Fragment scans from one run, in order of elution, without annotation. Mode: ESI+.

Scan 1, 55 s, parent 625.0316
Vs [> 60 %]: [622.028]
S [25–60 %]: [623.030]
M [5–25 %]: [393.969 / 475.991 / 477.989 / 540.005 / 558.015 / 621.969]
W [≤ 5 %]: [289.942 / 331.956]

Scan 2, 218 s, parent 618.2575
Vs [> 60 %]: [477.989 / 540.004]
S [25–60 %]: [393.974 / 457.987 / 475.993 / 558.018 / 618.260]
M [5–25 %]: [413.982 / 540.995 / 615.244]

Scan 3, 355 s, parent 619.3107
Vs [> 60 %]: [540.006]
S [25–60 %]: [333.951 / 393.970 / 455.989 / 475.992 / 477.987 / 558.014 / 619.309]
M [5–25 %]: [289.937 / 331.953]

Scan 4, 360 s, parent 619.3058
Vs [> 60 %]: [393.967 / 540.009 / 619.307]
S [25–60 %]: [413.985 / 457.988 / 477.987 / 558.016]
M [5–25 %]: [287.947 / 437.213 / 455.979]

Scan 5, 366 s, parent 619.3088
Vs [> 60 %]: [540.009 / 619.311]
S [25–60 %]: [331.953 / 393.966 / 455.986 / 477.990]
M [5–25 %]: [433.978 / 457.975 / 541.004 / 558.020]

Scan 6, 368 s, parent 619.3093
Vs [> 60 %]: [540.005 / 619.308]
S [25–60 %]: [331.953 / 393.973 / 455.991 / 475.988 / 477.987 / 541.010 / 558.018]
M [5–25 %]: [391.981]

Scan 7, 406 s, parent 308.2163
Vs [> 60 %]: [171.014]
M [5–25 %]: [117.020 / 121.012 / 137.011 / 139.022 / 153.003 / 154.983 / 155.018 / 156.994 / 173.011]

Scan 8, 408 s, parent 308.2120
Vs [> 60 %]: [171.014]
M [5–25 %]: [121.013 / 137.008 / 153.004 / 155.019 / 157.000 / 172.013 / 173.014 / 189.025 / 239.110]

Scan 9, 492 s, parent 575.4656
Vs [> 60 %]: [263.163]
M [5–25 %]: [89.060 / 179.075 / 196.867 / 249.109 / 256.945 / 264.165 / 319.198 / 573.417 / 575.459]

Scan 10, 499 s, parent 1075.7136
Vs [> 60 %]: [685.435]
S [25–60 %]: [413.267 / 686.437 / 687.441]
M [5–25 %]: [301.139 / 409.187 / 413.216 / 413.337 / 414.269 / 415.213]

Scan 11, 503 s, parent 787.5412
Vs [> 60 %]: [124.088]
S [25–60 %]: [787.542]
M [5–25 %]: [117.091 / 173.117 / 175.134 / 176.140 / 355.205 / 371.243 / 491.362 / 685.434]

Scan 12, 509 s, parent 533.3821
Vs [> 60 %]: [533.377]
M [5–25 %]: [86.990 / 133.103 / 158.965 / 181.085 / 242.288 / 279.160 / 284.321 / 293.139 / 531.367]

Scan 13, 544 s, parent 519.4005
Vs [> 60 %]: [263.162]
M [5–25 %]: [135.119 / 264.165 / 519.397]
W [≤ 5 %]: [147.042 / 170.186 / 179.107 / 270.311 / 452.191 / 517.434]

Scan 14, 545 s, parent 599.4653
Vs [> 60 %]: [411.361]
S [25–60 %]: [317.173 / 412.365]
M [5–25 %]: [315.153 / 318.174 / 413.370]
W [≤ 5 %]: [157.098 / 183.100 / 247.011 / 345.200]

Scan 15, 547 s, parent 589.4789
Vs [> 60 %]: [263.162]
S [25–60 %]: [264.166 / 587.547 / 589.472]
M [5–25 %]: [162.990 / 255.056 / 255.119 / 305.172 / 310.311 / 327.334]

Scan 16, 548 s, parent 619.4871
Vs [> 60 %]: [619.482]
S [25–60 %]: [291.197 / 395.366 / 540.009 / 616.591]
M [5–25 %]: [137.094 / 163.106 / 181.086 / 225.115 / 363.216]

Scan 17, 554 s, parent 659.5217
Vs [> 60 %]: [347.221]
S [25–60 %]: [348.224 / 659.521]
M [5–25 %]: [255.152 / 319.187 / 345.239 / 346.210 / 353.193 / 632.425 / 657.542]

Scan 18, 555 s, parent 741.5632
Vs [> 60 %]: [401.231]
S [25–60 %]: [402.234 / 741.558]
M [5–25 %]: [175.137 / 189.113 / 227.126 / 339.222 / 401.177 / 431.282 / 739.587]

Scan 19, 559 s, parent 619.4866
Vs [> 60 %]: [283.266 / 619.482]
S [25–60 %]: [204.984 / 209.080 / 284.272 / 307.188 / 319.191 / 539.998 / 616.587 / 617.465]

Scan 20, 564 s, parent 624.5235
Vs [> 60 %]: [622.026 / 624.525]
M [5–25 %]: [127.013 / 150.106 / 167.106 / 177.088 / 183.065 / 183.103 / 196.107 / 236.245]

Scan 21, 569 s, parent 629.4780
Vs [> 60 %]: [317.173]
S [25–60 %]: [629.476]
M [5–25 %]: [181.081 / 283.264 / 291.189 / 318.178 / 321.329 / 347.221 / 348.232 / 627.529]

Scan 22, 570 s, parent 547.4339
Vs [> 60 %]: [263.162]
M [5–25 %]: [135.108 / 264.169 / 322.165 / 529.230 / 547.433]
W [≤ 5 %]: [95.084 / 100.109 / 122.035 / 195.974]

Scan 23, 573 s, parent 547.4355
Vs [> 60 %]: [263.163]
M [5–25 %]: [264.167 / 265.169 / 547.431]
W [≤ 5 %]: [107.087 / 193.024 / 213.980 / 235.961 / 298.352 / 409.203]

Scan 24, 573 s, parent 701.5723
Vs [> 60 %]: [361.236]
S [25–60 %]: [701.567]
M [5–25 %]: [101.072 / 133.094 / 281.134 / 309.279 / 341.159 / 361.195 / 362.239 / 699.491]

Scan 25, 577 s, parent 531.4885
Vs [> 60 %]: [531.488]
M [5–25 %]: [123.033 / 188.932 / 191.081 / 191.109 / 255.123 / 351.245 / 401.197 / 427.246 / 515.403]

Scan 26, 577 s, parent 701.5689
Vs [> 60 %]: [361.236]
S [25–60 %]: [701.563]
M [5–25 %]: [133.086 / 209.085 / 255.230 / 265.105 / 277.182 / 309.277 / 362.242 / 699.563]

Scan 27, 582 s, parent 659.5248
Vs [> 60 %]: [347.219]
S [25–60 %]: [348.224 / 659.522]
M [5–25 %]: [141.113 / 194.119 / 235.132 / 309.281 / 345.208 / 361.243 / 657.128]

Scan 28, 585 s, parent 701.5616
Vs [> 60 %]: [361.235 / 701.572]
M [5–25 %]: [233.074 / 309.279 / 362.196 / 362.235 / 378.228 / 631.465 / 699.467 / 699.551]

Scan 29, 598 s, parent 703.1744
Vs [> 60 %]: [226.952]
M [5–25 %]: [158.965 / 203.132 / 227.953 / 294.939 / 307.128 / 317.155 / 362.924 / 430.907 / 660.513]

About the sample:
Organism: Homo sapiens
Acquired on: maXis
Run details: side: Right; material: axilla skin swab; treatment: immunosuppressant therapy after organ transplant; time: clinic visit; extract: methanol 100%; method: reverse phase C18, ESI positive, maXis Impact HD; clinical group: transplant recipients, chronic illness
Data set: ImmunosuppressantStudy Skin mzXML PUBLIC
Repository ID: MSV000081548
